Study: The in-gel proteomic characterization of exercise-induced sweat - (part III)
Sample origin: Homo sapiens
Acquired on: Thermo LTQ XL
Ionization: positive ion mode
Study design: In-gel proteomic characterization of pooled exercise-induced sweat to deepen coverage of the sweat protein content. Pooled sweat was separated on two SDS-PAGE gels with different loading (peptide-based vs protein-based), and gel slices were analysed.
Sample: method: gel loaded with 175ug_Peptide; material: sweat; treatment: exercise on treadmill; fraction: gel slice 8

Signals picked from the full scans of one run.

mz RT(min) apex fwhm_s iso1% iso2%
674.853 8.32 4.2e2 63 - -
721.769 8.32 4.0e2 54 - -
480.862 8.48 4.3e2 54 - -
418.881 8.64 2.7e3 36 - -
566.829 8.64 2.5e3 36 - -
436.871 8.64 1.4e3 45 - -
696.788 8.64 9.0e2 30 - -
442.847 8.64 8.8e2 141 - -
572.846 8.64 7.6e2 55 - -
534.971 8.64 6.4e2 55 - -
578.823 8.64 6.1e2 84 - -
573.800 8.64 3.8e2 70 - -
878.752 8.64 3.8e2 74 - -
423.837 8.73 4.8e3 36 - -
430.854 8.73 4.8e3 36 - -
559.811 8.73 3.8e3 36 19 -
446.826 8.73 2.7e3 36 - -
689.770 8.73 2.4e3 36 - -
435.907 8.73 2.0e3 45 - -
413.926 8.73 2.0e3 36 - -
489.803 8.73 1.6e3 84 - -
454.834 8.73 1.5e3 93 - -
571.806 8.73 1.3e3 36 - -
541.807 8.73 1.2e3 26 - -
582.801 8.73 1.2e3 36 - -
702.804 8.73 1.1e3 45 - -
530.858 8.73 9.1e2 93 - -
458.820 8.73 8.6e2 116 - -
671.764 8.73 7.4e2 174 - -
470.829 8.73 7.1e2 103 - -
451.874 8.73 6.9e2 105 - -
576.785 8.73 5.8e2 107 - -
695.787 8.73 5.6e2 83 - -
715.774 8.73 5.5e2 45 - -
449.881 8.73 3.4e2 74 - -
732.753 8.82 6.9e2 36 - -
624.787 8.82 6.7e2 202 - -
504.849 8.82 5.8e2 202 - -
796.774 8.82 4.5e2 112 - -
609.846 8.82 4.0e2 74 - -
790.752 8.82 3.7e2 26 - -
484.830 8.82 3.4e2 45 - -
797.735 8.82 3.3e2 40 - -
447.881 8.91 8.0e2 174 - -
426.952 8.91 6.4e2 93 - -
585.797 8.91 6.3e2 112 - -
450.874 8.91 6.3e2 236 - -
853.788 8.91 5.8e2 74 - -
833.827 8.91 5.7e2 174 - -
937.759 8.91 5.6e2 155 - -
393.890 8.91 5.5e2 133 - -
504.107 8.91 5.5e2 108 - -
394.857 8.91 4.7e2 65 - -
466.826 8.91 4.7e2 74 - -
527.844 8.91 4.6e2 84 - -
709.846 8.91 3.6e2 70 - -
358.877 9.07 1.1e3 177 - -
429.951 9.07 9.1e2 212 - -
514.844 9.07 7.2e2 60 - -
856.802 9.07 5.6e2 86 - -
576.826 9.07 4.7e2 99 - -
362.898 9.07 4.5e2 93 - -
759.802 9.07 4.4e2 63 - -
395.849 9.07 4.3e2 136 - -
760.763 9.23 5.4e2 70 - -
354.891 9.23 4.6e2 90 - -
629.762 9.23 3.8e2 45 - -
555.860 9.39 6.1e2 34 - -
573.869 9.39 5.6e2 164 - -
720.770 9.39 5.2e2 55 - -
577.127 9.39 3.7e2 48 - -
610.821 9.48 5.6e2 122 - -
576.887 9.48 5.2e2 109 - -
783.764 9.48 5.2e2 81 - -
753.823 9.48 4.0e2 68 - -
705.742 9.64 1.2e3 107 - -
612.841 9.64 1.0e3 231 - -
427.813 9.64 9.5e2 42 - -
744.727 9.64 6.7e2 93 - -
825.746 9.64 6.2e2 42 - -
613.873 9.64 6.0e2 221 - -
441.847 9.64 5.3e2 42 - -
653.751 9.64 5.1e2 29 - -
725.820 9.64 5.0e2 113 - -
905.744 9.64 4.8e2 81 - -
820.788 9.64 4.7e2 90 - -
559.811 9.71 3.7e3 52 - -
689.769 9.71 2.2e3 48 - -
405.831 9.71 2.2e3 48 - -
435.907 9.71 1.6e3 52 - -
608.751 9.71 1.3e3 38 - -
586.793 9.71 1.2e3 93 - -
366.885 9.71 7.9e2 143 - -
695.787 9.71 7.1e2 42 - -
400.876 9.71 7.1e2 116 - -
594.794 9.71 6.7e2 38 - -
702.824 9.71 6.6e2 153 - -
696.787 9.71 6.4e2 62 - -
415.864 9.71 6.1e2 136 - -
492.862 9.71 5.3e2 203 - -
677.823 9.71 4.5e2 119 - -
384.895 9.87 7.6e2 222 - -
372.839 9.87 5.5e2 116 - -
473.843 9.87 5.1e2 136 - -
731.806 9.87 5.1e2 81 - -
376.909 9.87 4.8e2 104 - -
605.872 9.87 4.4e2 61 - -
548.899 10.03 1.2e3 231 - -
360.865 10.03 8.6e2 164 - -
651.804 10.03 7.1e2 109 - -
614.866 10.03 6.7e2 107 - -
666.811 10.03 6.5e2 162 - -
663.813 10.03 6.0e2 157 - -
732.753 10.03 5.8e2 90 - -
445.120 10.03 5.2e2 71 - -
597.824 10.03 5.1e2 52 - -
593.805 10.03 4.8e2 80 - -
500.873 10.03 4.6e2 126 - -
361.032 10.03 4.5e2 94 - -
574.788 10.03 3.7e2 56 - -
738.770 10.10 5.1e3 276 - -
469.866 10.10 2.0e3 268 - -
394.864 10.10 1.4e3 85 - -
623.791 10.10 9.7e2 203 - -
452.864 10.10 9.4e2 203 - -
489.930 10.10 9.3e2 138 - -
465.842 10.10 9.1e2 100 - -
725.801 10.10 8.4e2 104 - -
441.865 10.10 7.3e2 90 - -
480.862 10.10 5.1e2 37 - -
656.806 10.10 5.0e2 52 - -
594.808 10.26 1.3e3 138 - -
543.944 10.26 9.1e2 109 - -
741.847 10.26 6.9e2 104 - -
576.826 10.26 6.9e2 86 - -
555.859 10.26 6.4e2 57 - -
797.797 10.26 5.9e2 81 - -
437.888 10.26 5.2e2 145 - -
477.860 10.26 5.1e2 90 - -
368.875 10.42 1.2e3 157 - -
433.850 10.42 1.0e3 240 - -
387.864 10.42 7.9e2 164 - -
617.826 10.42 6.9e2 65 - -
738.790 10.42 6.2e2 57 - -
502.858 10.42 5.6e2 61 - -
587.830 10.58 2.2e3 268 - -
388.872 10.58 1.0e3 183 - -
797.757 10.58 7.7e2 128 - -
585.798 10.58 6.7e2 71 - -
901.728 10.58 6.3e2 149 - -
377.933 10.58 6.3e2 136 - -
711.823 10.58 5.5e2 119 - -
573.803 10.58 4.6e2 61 - -
448.877 10.73 7.2e3 268 - -
434.906 10.73 5.6e3 294 - -
457.872 10.73 5.1e3 276 - -
619.822 10.73 2.8e3 186 - -
602.795 10.73 2.1e3 259 48 -
513.813 10.73 1.3e3 222 - -
380.884 10.73 9.8e2 90 - -
611.811 10.73 9.5e2 203 - -
707.793 10.73 8.2e2 80 - -
533.870 10.73 7.3e2 147 - -
890.761 10.73 6.0e2 61 - -
402.982 10.73 5.5e2 109 - -
415.845 10.73 5.0e2 38 - -
399.875 10.89 3.2e3 259 - -
507.820 10.89 2.4e3 250 - -
411.946 10.89 1.9e3 240 - -
530.836 10.89 1.6e3 231 - -
375.880 10.89 1.6e3 174 - -
749.781 10.89 1.4e3 90 - -
575.795 10.89 1.1e3 164 - -
724.823 10.89 1.0e3 203 - -
884.700 10.89 9.1e2 104 - -
536.850 10.89 7.7e2 113 - -
530.894 10.89 7.6e2 202 - -
888.677 10.89 5.7e2 119 - -
715.812 10.89 5.4e2 81 - -
504.842 10.89 5.1e2 71 - -
625.785 11.05 6.3e3 248 - -
416.901 11.05 5.7e3 259 - -
487.823 11.05 3.5e3 190 - -
750.764 11.05 1.4e3 175 - -
739.770 11.05 9.7e2 250 - -
767.790 11.05 9.5e2 240 - -
459.868 11.05 9.4e2 153 - -
487.876 11.05 8.7e2 164 - -
779.745 11.05 7.8e2 212 - -
687.774 11.05 5.5e2 81 - -
488.807 11.05 5.3e2 67 - -
711.770 11.21 2.2e3 127 - -
649.788 11.21 2.2e3 276 - -
719.865 11.21 8.7e2 222 - -
762.764 11.21 8.6e2 113 - -
598.784 11.21 7.9e2 67 - -
437.872 11.21 7.4e2 222 - -
456.846 11.21 6.6e2 222 - -
610.749 11.21 6.3e2 80 - -
495.831 11.21 5.7e2 57 - -
